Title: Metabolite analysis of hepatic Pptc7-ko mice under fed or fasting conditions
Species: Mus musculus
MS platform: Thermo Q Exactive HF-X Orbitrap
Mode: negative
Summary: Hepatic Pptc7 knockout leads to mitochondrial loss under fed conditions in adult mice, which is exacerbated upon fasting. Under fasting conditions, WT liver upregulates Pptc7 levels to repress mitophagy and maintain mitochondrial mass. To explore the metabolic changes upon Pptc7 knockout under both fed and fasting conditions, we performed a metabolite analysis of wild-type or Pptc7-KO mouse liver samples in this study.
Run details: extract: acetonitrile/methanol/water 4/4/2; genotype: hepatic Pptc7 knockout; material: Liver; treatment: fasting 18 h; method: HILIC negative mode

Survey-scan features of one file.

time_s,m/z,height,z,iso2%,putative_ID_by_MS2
34,98.948,8.5e6,-,-,
34,212.005,6.6e6,-,-,
34,202.054,6.1e6,-,-,
34,306.174,5.8e6,-,-,
34,372.185,5.2e6,-,-,
34,200.989,9.9e6,-,-,
34,653.301,8.1e6,-,-,
35,514.284,5.1e8,1,4,
35,512.269,4.5e8,-,-,
35,885.550,7.6e7,1,17,
35,507.272,1.6e7,1,-,
35,857.519,1.4e7,1,-,
35,834.528,1.3e7,1,-,
35,129.055,1.3e7,-,-,
35,555.273,1.2e7,-,-,
35,509.289,1.1e7,-,-,
35,810.529,8.6e6,1,-,
35,883.535,7.1e6,1,-,
35,293.176,6.6e6,-,-,
35,517.282,5.9e6,-,-,
35,806.498,5.4e6,1,-,
35,762.508,1.4e7,1,-,PE 38:6; C43H74NO8P [M-H]-
35,619.289,9.2e6,1,-,
35,200.129,6.9e6,-,-,
35,163.060,6.1e6,-,-,
35,242.176,5.7e6,-,-,
36,297.134,9.3e7,1,-,C15H21O6-
36,357.155,2.9e7,1,-,C17H25O8-
36,374.245,1.5e7,-,-,
36,411.127,6.5e6,-,-,
36,194.988,1.4e7,1,-,
37,141.016,9.4e7,1,1,
37,119.034,1.1e7,1,-,
37,197.963,9.3e6,-,-,
38,596.288,6.7e6,1,6,
38,766.539,5.6e6,1,-,
39,146.965,3.3e7,-,-,
41,273.985,1.3e8,1,9,C9H8NO5S2-
42,112.985,1.1e9,1,-,
42,68.995,1.6e7,-,-,
44,321.044,8.3e6,1,4,
44,200.989,8.1e6,1,9,
47,232.924,2.8e7,-,-,
47,310.902,1.0e7,-,-,
47,292.891,8.1e6,-,-,
48,172.957,2.6e7,-,-,
48,314.928,5.0e6,-,-,
49,89.023,8.9e6,-,-,
52,232.859,1.3e7,1,13,
54,229.057,2.0e7,1,-,C7H9N4O5-
56,146.907,7.1e6,-,-,
58,297.134,1.4e8,1,2,C15H21O6-
58,357.155,4.7e7,1,3,C17H25O8-
58,360.130,1.2e7,1,3,
58,163.060,7.8e6,1,-,C6H11O5-
58,333.111,6.3e6,1,28,
59,124.990,8.5e6,1,4,
61,283.119,5.4e6,1,-,C14H19O6-
65,762.508,1.5e7,1,28,PE 38:6; C43H74NO8P [M-H]-
65,496.274,6.5e6,1,-,
66,121.028,5.3e6,-,-,
67,129.055,9.6e6,1,-,
67,153.981,5.8e6,-,-,
71,111.019,3.6e7,1,-,
71,134.046,1.2e7,1,-,
71,196.028,9.1e6,-,-,
71,123.901,7.0e6,-,-,
71,131.070,5.0e6,1,-,C6H11O3-
73,82.953,3.1e7,-,-,
73,84.950,1.1e7,-,-,
76,114.935,1.4e7,1,48,
79,110.957,2.8e7,1,9,
81,292.891,8.2e6,-,-,
82,110.975,1.7e7,-,-,
83,512.269,3.4e7,1,-,
84,310.902,1.0e7,-,-,
85,140.968,7.0e6,-,-,
85,212.002,6.5e7,1,5,C8H6NO4S-
87,114.935,1.0e7,-,-,
92,498.290,5.6e7,1,3,
92,210.007,7.5e6,1,-,C5H8NO6S-
93,279.995,8.3e6,1,9,C8H10NO6S2-
96,146.965,9.6e7,1,1,
96,143.990,8.5e6,1,-,
96,244.897,8.2e6,-,-,
104,140.968,2.0e7,1,9,C2H5O3S2-
104,114.935,1.0e7,-,-,
107,114.935,9.4e6,-,-,
110,156.963,8.7e7,1,9,
110,106.980,8.9e6,-,-,
114,619.289,7.5e6,1,9,LPI 20:4; C29H49O12P [M-H]-
115,200.002,8.5e6,1,4,C7H6NO4S-
115,101.023,1.9e7,1,-,
116,131.070,9.8e6,1,-,C6H11O3-
117,121.028,8.0e6,1,-,
119,514.284,7.2e7,1,-,
119,513.272,6.3e6,-,-,
120,210.044,5.0e6,-,-,C6H12NO5S-
129,117.055,7.6e7,1,-,
133,116.928,1.4e7,-,-,
